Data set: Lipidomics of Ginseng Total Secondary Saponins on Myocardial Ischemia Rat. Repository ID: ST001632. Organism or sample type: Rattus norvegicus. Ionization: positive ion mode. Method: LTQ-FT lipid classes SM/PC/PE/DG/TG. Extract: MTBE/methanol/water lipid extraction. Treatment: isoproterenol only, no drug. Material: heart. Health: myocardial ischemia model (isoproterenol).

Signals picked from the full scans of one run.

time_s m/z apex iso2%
772 744.553 7.5e5 10
772 796.620 9.3e4 -
773 746.605 5.3e5 9
774 838.631 8.1e5 13
774 800.615 3.0e5 -
774 794.568 2.4e5 -
774 771.637 4.9e4 -
774 782.568 1.4e5 -
774 772.620 1.1e5 -
774 770.569 8.1e4 -
777 762.600 1.4e6 10
777 796.584 3.4e5 -
777 864.647 4.2e4 -
778 788.523 2.8e4 -
780 788.614 5.3e6 10
781 759.637 7.9e5 12
781 814.631 5.1e5 -
782 811.668 8.1e5 14
782 840.648 7.2e4 -
783 785.652 5.4e5 -
783 636.556 1.6e5 -
783 566.551 1.2e5 -
783 824.652 5.9e4 -
784 776.615 8.6e4 -
784 758.569 4.1e4 -
785 746.569 5.1e5 -
785 592.565 5.7e4 -
785 762.651 2.8e4 -
786 686.571 1.1e5 -
787 802.631 1.8e5 -
787 866.663 6.3e4 -
788 638.571 4.9e4 -
789 773.652 4.0e5 -
789 748.620 2.4e5 -
790 680.479 1.4e6 9
790 731.490 5.6e4 -
790 774.636 5.6e4 -
790 724.514 3.6e4 -
790 783.570 2.5e4 -
791 663.453 5.4e5 10
